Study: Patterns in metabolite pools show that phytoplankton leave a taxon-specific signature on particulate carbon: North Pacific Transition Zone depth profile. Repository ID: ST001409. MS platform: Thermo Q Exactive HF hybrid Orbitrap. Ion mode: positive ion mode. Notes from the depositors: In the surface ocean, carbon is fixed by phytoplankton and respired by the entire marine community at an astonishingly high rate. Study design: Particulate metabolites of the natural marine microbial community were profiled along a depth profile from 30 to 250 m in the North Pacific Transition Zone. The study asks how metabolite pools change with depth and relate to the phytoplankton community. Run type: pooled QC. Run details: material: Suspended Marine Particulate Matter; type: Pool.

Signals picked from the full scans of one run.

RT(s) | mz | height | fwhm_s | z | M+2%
109 | 73.077 | 5.6e4 | 18 | - | -
109 | 149.117 | 5.2e4 | 9 | - | -
109 | 198.186 | 5.2e4 | 7 | - | -
109 | 164.093 | 4.7e4 | 23 | - | -
109 | 140.107 | 4.0e4 | 37 | - | -
109 | 145.097 | 3.7e4 | 33 | - | -
109 | 257.062 | 3.3e4 | 7 | - | -
109 | 256.166 | 3.2e4 | 12 | - | -
110 | 196.170 | 8.4e4 | 7 | - | -
110 | 183.102 | 4.7e4 | 11 | - | -
110 | 147.977 | 3.4e4 | 30 | - | -
111 | 380.246 | 4.7e4 | 7 | - | -
111 | 136.112 | 3.1e4 | 17 | - | -
112 | 172.133 | 1.6e5 | 10 | - | -
112 | 109.102 | 8.3e4 | 36 | - | -
112 | 375.290 | 8.0e4 | 7 | - | -
112 | 476.307 | 5.5e4 | 7 | - | -
112 | 218.139 | 3.5e4 | 6 | - | -
113 | 432.281 | 1.3e5 | 7 | - | -
113 | 176.093 | 3.1e4 | 34 | - | -
113 | 193.144 | 8.9e4 | 7 | - | -
113 | 210.170 | 5.4e4 | 5 | - | -
113 | 215.125 | 4.4e4 | 4 | - | -
113 | 184.170 | 3.8e4 | 6 | - | -
113 | 165.139 | 3.5e4 | 11 | - | -
113 | 302.139 | 3.5e4 | 31 | - | -
113 | 141.091 | 3.5e4 | 7 | - | -
113 | 421.200 | 3.2e4 | 20 | - | -
114 | 135.102 | 1.6e5 | 7 | - | -
114 | 241.118 | 8.2e4 | 5 | - | -
114 | 204.113 | 4.3e4 | 153 | - | -
114 | 160.087 | 3.1e4 | 12 | - | -
116 | 191.031 | 1.3e5 | 5 | - | -
116 | 262.144 | 4.6e4 | 10 | - | -
116 | 467.988 | 3.6e4 | 15 | - | -
116 | 336.326 | 3.3e4 | 16 | - | -
117 | 398.994 | 3.5e4 | 23 | - | -
117 | 104.107 | 3.4e4 | 5 | - | -
117 | 654.829 | 3.1e4 | 12 | - | -
118 | 266.223 | 1.1e5 | 20 | - | -
118 | 327.201 | 5.2e4 | 5 | - | -
118 | 283.165 | 5.1e4 | 13 | - | -
118 | 279.170 | 4.5e4 | 8 | - | -
118 | 375.971 | 4.2e4 | 18 | - | -
118 | 113.084 | 3.6e4 | 5 | - | -
118 | 373.962 | 3.3e4 | 9 | - | -
119 | 245.186 | 1.0e5 | 8 | - | -
119 | 297.160 | 4.4e4 | 39 | - | -
119 | 281.223 | 4.3e4 | 7 | - | -
119 | 147.055 | 3.3e4 | 62 | - | -
119 | 131.163 | 3.3e4 | 21 | - | -
119 | 203.129 | 3.1e4 | 5 | - | -
120 | 283.175 | 1.4e5 | 5 | - | -
120 | 146.063 | 8.9e4 | 5 | - | -
121 | 326.844 | 1.5e5 | 114 | - | -
121 | 143.107 | 6.4e4 | 7 | - | -
121 | 96.081 | 6.1e4 | 30 | - | -
121 | 257.063 | 3.5e4 | 17 | - | -
121 | 125.096 | 3.3e4 | 5 | - | -
121 | 133.076 | 3.1e4 | 16 | - | -
122 | 266.173 | 6.0e4 | 5 | - | -
122 | 285.181 | 3.7e4 | 21 | - | -
122 | 198.185 | 3.1e4 | 6 | - | -
122 | 353.353 | 3.1e4 | 12 | - | -
123 | 166.134 | 1.3e5 | 8 | - | -
123 | 134.064 | 9.4e4 | 7 | - | -
123 | 180.102 | 5.7e4 | 22 | - | -
123 | 97.065 | 4.1e4 | 69 | - | -
123 | 114.055 | 3.9e4 | 37 | - | -
123 | 73.065 | 3.4e4 | 15 | - | -
124 | 167.107 | 6.3e4 | 12 | - | -
124 | 418.265 | 4.5e4 | 5 | - | -
124 | 331.202 | 3.9e4 | 69 | - | -
124 | 185.117 | 3.9e4 | 7 | - | -
124 | 339.921 | 3.7e4 | 24 | - | -
124 | 313.044 | 3.5e4 | 11 | - | -
124 | 199.181 | 3.2e4 | 17 | - | -
124 | 189.002 | 3.1e4 | 23 | - | -
124 | 343.296 | 9.8e4 | 8 | - | -
124 | 73.077 | 4.7e4 | 20 | - | -
125 | 334.944 | 5.1e4 | 25 | - | -
125 | 357.099 | 3.3e4 | 12 | - | -
126 | 210.087 | 9.9e4 | 433 | - | -
126 | 117.103 | 7.1e4 | 8 | - | -
126 | 285.030 | 4.9e4 | 87 | - | -
126 | 374.239 | 4.8e4 | 6 | - | -
126 | 416.987 | 3.8e4 | 20 | - | -
126 | 373.962 | 3.5e4 | 11 | - | -
126 | 147.092 | 3.3e4 | 8 | - | -
126 | 265.155 | 3.2e4 | 8 | - | -
126 | 107.967 | 3.0e4 | 7 | - | -
127 | 385.110 | 8.2e4 | 6 | - | -
127 | 157.083 | 8.1e4 | 4 | - | -
127 | 279.019 | 4.1e4 | 19 | - | -
127 | 152.128 | 4.0e4 | 5 | - | -
129 | 302.196 | 8.4e4 | 8 | - | -
129 | 202.108 | 4.4e4 | 42 | - | -
130 | 231.170 | 1.0e5 | 11 | - | -
130 | 217.104 | 9.3e4 | 5 | - | -
130 | 212.165 | 5.4e4 | 5 | - | -
130 | 297.290 | 3.0e4 | 5 | - | -
132 | 224.097 | 5.0e4 | 9 | - | -
132 | 121.065 | 4.5e4 | 14 | - | -
133 | 123.081 | 1.1e5 | 12 | - | -
133 | 222.053 | 8.0e4 | 5 | - | -
133 | 127.076 | 5.0e4 | 19 | - | -
134 | 137.096 | 1.9e5 | 12 | - | -
134 | 147.080 | 1.6e5 | 15 | - | -
134 | 198.053 | 1.1e5 | 5 | - | -
134 | 155.107 | 7.1e4 | 15 | - | -
134 | 105.070 | 6.3e4 | 13 | - | -
134 | 129.070 | 4.7e4 | 8 | - | -
134 | 149.117 | 3.4e4 | 9 | - | -
135 | 165.102 | 1.0e5 | 399 | - | -
135 | 126.092 | 8.2e4 | 26 | - | -
135 | 190.098 | 6.1e4 | 133 | - | -
136 | 164.082 | 9.3e4 | 56 | - | -
136 | 264.160 | 6.4e4 | 24 | - | -
136 | 117.070 | 5.1e4 | 15 | - | -
136 | 206.129 | 3.6e4 | 31 | - | -
136 | 108.056 | 3.2e4 | 54 | - | -
137 | 187.144 | 2.0e5 | 5 | - | -
137 | 148.087 | 1.4e5 | 139 | - | -
137 | 259.255 | 1.3e5 | 5 | - | -
137 | 170.118 | 1.2e5 | 8 | - | -
137 | 282.170 | 1.1e5 | 7 | - | -
137 | 137.071 | 9.5e4 | 64 | - | -
137 | 181.108 | 9.4e4 | 13 | - | -
137 | 193.109 | 8.2e4 | 38 | - | -
137 | 95.086 | 8.0e4 | 13 | - | -
137 | 201.113 | 7.4e4 | 7 | - | -
137 | 149.071 | 6.9e4 | 7 | - | -
137 | 178.098 | 6.8e4 | 139 | - | -
137 | 204.124 | 6.8e4 | 12 | - | -
137 | 120.081 | 6.6e4 | 15 | - | -
137 | 176.082 | 6.6e4 | 12 | - | -
137 | 177.114 | 6.3e4 | 62 | - | -
137 | 262.165 | 5.8e4 | 10 | - | -
137 | 147.055 | 5.1e4 | 14 | - | -
137 | 142.123 | 5.1e4 | 54 | - | -
137 | 93.070 | 4.7e4 | 13 | - | -
137 | 155.118 | 4.4e4 | 43 | - | -
137 | 136.062 | 4.3e4 | 42 | - | -
137 | 213.114 | 4.0e4 | 7 | - | -
137 | 225.123 | 3.7e4 | 13 | - | -
137 | 152.107 | 3.5e4 | 24 | - | -
137 | 245.150 | 3.1e4 | 6 | - | -
137 | 152.082 | 2.2e5 | 139 | - | -
137 | 163.098 | 2.2e5 | 7 | - | -
137 | 130.086 | 2.1e5 | 14 | - | -
137 | 211.144 | 2.1e5 | 4 | - | -
137 | 110.060 | 1.7e5 | 9 | - | -
137 | 142.098 | 1.7e5 | 6 | - | -
137 | 189.114 | 1.3e5 | 38 | - | -
137 | 191.093 | 1.3e5 | 7 | - | -
137 | 196.145 | 1.2e5 | 4 | - | -
137 | 261.121 | 1.2e5 | 4 | - | -
137 | 164.107 | 1.1e5 | 20 | - | -
137 | 166.086 | 9.5e4 | 9 | - | -
137 | 300.192 | 9.4e4 | 4 | - | -
137 | 162.103 | 8.4e4 | 140 | - | -
137 | 232.119 | 8.3e4 | 6 | - | -
137 | 180.113 | 8.3e4 | 133 | - | -
137 | 175.098 | 7.3e4 | 91 | - | -
137 | 131.082 | 7.1e4 | 22 | - | -
137 | 179.093 | 7.1e4 | 19 | - | -
137 | 150.066 | 7.1e4 | 17 | - | -
137 | 166.109 | 6.8e4 | 7 | - | -
137 | 156.102 | 6.4e4 | 7 | - | -
137 | 231.124 | 6.3e4 | 86 | - | -
137 | 205.109 | 6.3e4 | 63 | - | -
137 | 256.166 | 6.1e4 | 8 | - | -
137 | 85.040 | 6.1e4 | 69 | - | -
137 | 280.155 | 5.8e4 | 5 | - | -
137 | 188.128 | 5.6e4 | 20 | - | -
137 | 178.086 | 5.0e4 | 6 | - | -
137 | 169.109 | 4.8e4 | 23 | - | -
137 | 219.124 | 4.8e4 | 40 | - | -
137 | 152.071 | 4.8e4 | 75 | - | -
137 | 126.055 | 4.4e4 | 113 | - | -
137 | 139.075 | 4.2e4 | 7 | - | -
137 | 135.081 | 4.2e4 | 17 | - | -
137 | 187.097 | 4.0e4 | 13 | - | -
137 | 194.093 | 4.0e4 | 28 | - | -
137 | 220.119 | 3.8e4 | 7 | - | -
137 | 135.092 | 3.7e4 | 23 | - | -
137 | 115.051 | 3.7e4 | 259 | - | -
137 | 188.118 | 3.6e4 | 7 | - | -
137 | 234.134 | 3.6e4 | 9 | - | -
137 | 249.123 | 3.4e4 | 26 | - | -
137 | 211.108 | 3.4e4 | 7 | - | -
137 | 149.060 | 3.3e4 | 17 | - | -
137 | 162.066 | 3.3e4 | 6 | - | -
137 | 240.123 | 3.1e4 | 7 | - | -
137 | 140.070 | 3.0e4 | 6 | - | -
138 | 228.123 | 1.8e5 | 8 | - | -
138 | 187.004 | 1.1e5 | 7 | - | -
138 | 134.071 | 8.2e4 | 70 | - | -
138 | 170.092 | 5.3e4 | 32 | - | -
138 | 242.284 | 5.3e4 | 25 | - | -
138 | 230.103 | 5.2e4 | 5 | - | -
138 | 241.105 | 5.2e4 | 8 | - | -
138 | 244.264 | 4.6e4 | 34 | - | -
138 | 312.193 | 4.5e4 | 6 | - | -
138 | 93.045 | 4.4e4 | 74 | - | -
138 | 208.108 | 4.2e4 | 17 | - | -
138 | 90.056 | 4.0e4 | 282 | - | -
138 | 161.071 | 3.9e4 | 15 | - | -
138 | 130.061 | 3.6e4 | 12 | - | -
139 | 394.189 | 8.1e4 | 5 | - | -
139 | 380.174 | 8.0e4 | 8 | - | -
139 | 137.082 | 6.5e4 | 29 | - | -
139 | 82.066 | 6.4e4 | 70 | - | -
139 | 177.077 | 5.8e4 | 30 | - | -
139 | 153.066 | 5.6e4 | 9 | - | -
139 | 182.129 | 5.3e4 | 18 | - | -
139 | 189.002 | 4.9e4 | 6 | - | -
139 | 158.081 | 3.7e4 | 22 | - | -
139 | 176.093 | 3.5e4 | 33 | - | -
140 | 126.078 | 1.0e5 | 153 | - | -
140 | 135.067 | 9.5e4 | 22 | - | -
140 | 165.068 | 7.7e4 | 21 | - | -
140 | 330.264 | 5.7e4 | 14 | - | -
140 | 124.041 | 5.2e4 | 33 | - | -
140 | 163.033 | 5.1e4 | 31 | - | -
140 | 164.093 | 4.4e4 | 44 | - | -
140 | 215.077 | 3.0e4 | 19 | - | -
141 | 122.007 | 1.1e5 | 26 | - | -
141 | 120.972 | 8.5e4 | 28 | - | -
141 | 422.184 | 4.6e4 | 16 | - | -
141 | 186.222 | 3.3e4 | 6 | - | -
142 | 134.118 | 6.3e4 | 97 | - | -
142 | 111.075 | 4.0e4 | 31 | - | -
142 | 132.138 | 3.4e4 | 7 | - | -
143 | 127.062 | 8.6e4 | 45 | - | -
143 | 71.061 | 4.9e4 | 283 | - | -
143 | 249.185 | 4.5e4 | 19 | - | -
143 | 694.847 | 4.3e4 | 9 | - | -
143 | 261.160 | 4.2e4 | 57 | - | -
143 | 270.134 | 3.6e4 | 6 | - | -
143 | 156.113 | 3.2e4 | 15 | - | -
143 | 281.150 | 3.0e4 | 8 | - | -
144 | 105.045 | 4.7e4 | 294 | - | -
144 | 285.153 | 3.6e4 | 9 | - | -
145 | 161.096 | 3.0e4 | 18 | - | -
145 | 199.144 | 3.0e4 | 34 | - | -
146 | 119.086 | 1.1e5 | 6 | - | -
147 | 256.300 | 6.0e4 | 27 | - | -
147 | 94.546 | 4.4e4 | 21 | - | -
148 | 236.073 | 1.5e5 | 504 | - | -
148 | 260.113 | 9.1e4 | 33 | - | -
148 | 145.097 | 4.0e4 | 33 | - | -
148 | 169.980 | 3.7e4 | 22 | - | -
148 | 313.143 | 3.7e4 | 6 | - | -
148 | 207.018 | 3.6e4 | 16 | - | -
148 | 116.119 | 1.4e5 | 252 | - | -
148 | 115.123 | 8.9e4 | 79 | - | -
148 | 421.200 | 3.7e4 | 68 | - | -
148 | 172.097 | 3.2e4 | 16 | - | -
148 | 166.046 | 3.1e4 | 7 | - | -
148 | 135.092 | 3.0e4 | 21 | - | -
149 | 108.056 | 3.2e4 | 55 | - | -
152 | 119.086 | 7.7e4 | 4 | - | -
152 | 108.057 | 3.6e4 | 101 | - | -
152 | 76.076 | 3.2e4 | 16 | - | -
152 | 226.211 | 3.1e4 | 21 | - | -
153 | 414.989 | 7.2e4 | 69 | - | -
153 | 252.928 | 4.5e4 | 31 | - | -
153 | 398.994 | 3.2e4 | 27 | - | -
153 | 161.082 | 3.1e4 | 7 | - | -
156 | 136.112 | 3.4e4 | 21 | - | -
157 | 73.065 | 3.3e4 | 19 | - | -
158 | 194.104 | 2.2e5 | 34 | - | -
158 | 187.097 | 3.3e4 | 20 | - | -
158 | 245.150 | 3.2e4 | 9 | - | -
159 | 279.159 | 4.4e4 | 266 | - | -
159 | 151.092 | 4.3e4 | 14 | - | -
159 | 227.533 | 3.0e4 | 18 | - | -
160 | 356.938 | 4.9e4 | 68 | - | -
160 | 104.107 | 3.5e4 | 61 | - | -
160 | 199.181 | 3.4e4 | 27 | - | -
161 | 312.910 | 6.5e4 | 65 | - | -
161 | 112.062 | 3.5e4 | 11 | - | -
162 | 119.086 | 6.5e4 | 14 | - | -
162 | 143.154 | 3.4e4 | 15 | - | -
164 | 115.095 | 3.1e4 | 9 | - | -
165 | 285.181 | 3.8e4 | 50 | - | -
166 | 165.009 | 1.3e5 | 187 | - | -
166 | 149.060 | 4.0e4 | 89 | - | -
167 | 334.944 | 3.2e4 | 62 | - | -
168 | 213.094 | 9.7e4 | 39 | - | -
168 | 251.985 | 3.7e4 | 41 | - | -
168 | 467.147 | 3.3e4 | 10 | - | -
168 | 279.019 | 3.0e4 | 24 | - | -
170 | 97.040 | 1.3e5 | 48 | - | -
170 | 168.096 | 5.7e4 | 28 | - | -
170 | 119.086 | 4.6e4 | 11 | - | -
170 | 653.989 | 3.4e4 | 45 | - | -
171 | 201.113 | 3.2e4 | 23 | - | -
171 | 203.129 | 3.1e4 | 30 | - | -
172 | 154.947 | 6.4e4 | 61 | - | -
174 | 106.053 | 3.4e4 | 34 | - | -
176 | 158.081 | 3.8e4 | 87 | - | -
176 | 249.185 | 3.8e4 | 69 | - | -
176 | 76.076 | 3.1e4 | 8 | - | -
177 | 132.965 | 5.7e4 | 130 | - | -
177 | 353.353 | 3.7e4 | 107 | - | -
178 | 328.202 | 3.2e4 | 16 | - | -
178 | 133.076 | 3.1e4 | 56 | - | -
179 | 238.915 | 4.6e4 | 55 | - | -
180 | 314.185 | 3.9e4 | 16 | - | -
180 | 189.002 | 3.7e4 | 44 | - | -
180 | 73.065 | 3.5e4 | 36 | - | -
180 | 111.075 | 3.3e4 | 34 | - | -
180 | 155.118 | 3.2e4 | 30 | - | -
181 | 130.967 | 1.2e5 | 161 | - | -
181 | 187.004 | 6.5e4 | 54 | - | -
181 | 332.186 | 3.9e4 | 50 | - | -
181 | 98.097 | 3.4e4 | 72 | - | -
183 | 166.109 | 3.2e4 | 40 | - | -
183 | 264.160 | 3.0e4 | 12 | - | -
184 | 119.086 | 3.1e4 | 8 | - | -
184 | 277.935 | 3.1e4 | 6 | - | -
185 | 166.061 | 4.5e4 | 17 | - | -
185 | 161.096 | 3.3e4 | 35 | - | -
185 | 98.080 | 3.1e4 | 38 | - | -
186 | 508.006 | 3.3e4 | 26 | - | -
186 | 188.118 | 3.2e4 | 14 | - | -
188 | 529.989 | 3.2e4 | 16 | - | -
188 | 207.018 | 3.1e4 | 7 | - | -
188 | 288.145 | 3.0e4 | 14 | - | -
189 | 380.174 | 3.3e4 | 36 | - | -
192 | 398.994 | 3.1e4 | 32 | - | -
193 | 94.546 | 3.2e4 | 22 | - | -
194 | 279.890 | 1.6e5 | 68 | - | -
194 | 236.910 | 4.5e4 | 57 | - | -
194 | 119.086 | 3.1e4 | 6 | - | -
194 | 165.077 | 3.0e4 | 34 | - | -
195 | 106.053 | 3.9e4 | 28 | - | -
195 | 193.144 | 3.5e4 | 125 | - | -
195 | 261.160 | 3.0e4 | 34 | - | -
196 | 104.107 | 3.7e4 | 19 | - | -
198 | 277.890 | 1.3e5 | 68 | - | -
198 | 354.941 | 9.7e4 | 71 | - | -
198 | 243.207 | 7.7e4 | 68 | - | -
198 | 458.883 | 6.0e4 | 60 | - | -
198 | 413.778 | 5.3e4 | 22 | - | -
198 | 244.264 | 3.9e4 | 234 | - | -
198 | 368.822 | 3.5e4 | 12 | - | -
198 | 508.006 | 3.3e4 | 22 | - | -
198 | 275.937 | 3.3e4 | 17 | - | -
199 | 150.113 | 1.3e5 | 16 | - | -
199 | 219.899 | 1.2e5 | 63 | - | -
199 | 221.898 | 1.1e5 | 58 | - | -
199 | 167.007 | 6.4e4 | 73 | - | -
199 | 128.071 | 6.2e4 | 37 | - | -
199 | 373.963 | 4.5e4 | 75 | - | -
199 | 147.977 | 4.1e4 | 55 | - | -
199 | 325.849 | 3.9e4 | 38 | - | -
199 | 190.050 | 3.6e4 | 117 | - | -
199 | 326.926 | 3.2e4 | 50 | - | -
200 | 145.979 | 9.3e4 | 70 | - | -
200 | 281.888 | 5.6e4 | 166 | - | -
200 | 107.050 | 3.8e4 | 184 | - | -
200 | 277.935 | 3.7e4 | 12 | - | -
200 | 120.081 | 3.1e4 | 16 | - | -
200 | 411.780 | 3.1e4 | 5 | - | -
201 | 444.867 | 1.9e5 | 56 | - | -
201 | 143.154 | 3.9e4 | 82 | - | -
201 | 416.987 | 3.5e4 | 62 | - | -
201 | 149.107 | 3.4e4 | 14 | - | -
202 | 192.888 | 1.6e5 | 50 | - | -
202 | 194.886 | 1.5e5 | 54 | - | -
202 | 284.149 | 1.2e5 | 21 | - | -
202 | 105.954 | 9.3e4 | 73 | - | -
202 | 456.885 | 7.4e4 | 54 | - | -
202 | 446.865 | 5.5e4 | 53 | - | -
202 | 198.080 | 5.5e4 | 10 | - | -
202 | 328.842 | 5.0e4 | 18 | - | -
202 | 234.912 | 4.9e4 | 53 | - | -
202 | 415.777 | 4.6e4 | 10 | - | -
202 | 211.144 | 4.6e4 | 86 | - | -
202 | 196.885 | 4.0e4 | 38 | - | -
202 | 244.133 | 3.4e4 | 23 | - | -
202 | 103.956 | 2.0e5 | 191 | - | -
202 | 95.044 | 3.8e4 | 41 | - | -
203 | 174.103 | 3.8e4 | 266 | - | -
204 | 192.113 | 5.9e4 | 276 | - | -
204 | 339.921 | 4.7e4 | 92 | - | -
204 | 161.082 | 3.0e4 | 24 | - | -
204 | 245.150 | 3.0e4 | 14 | - | -
205 | 158.154 | 4.1e4 | 258 | - | -
205 | 176.093 | 3.3e4 | 7 | - | -
206 | 261.121 | 3.8e4 | 155 | - | -
206 | 161.096 | 3.4e4 | 75 | - | -
206 | 150.078 | 3.2e4 | 17 | - | -
206 | 242.284 | 3.2e4 | 30 | - | -
207 | 316.285 | 3.4e4 | 22 | - | -
209 | 183.113 | 3.4e4 | 28 | - | -
211 | 203.139 | 4.9e4 | 19 | - | -
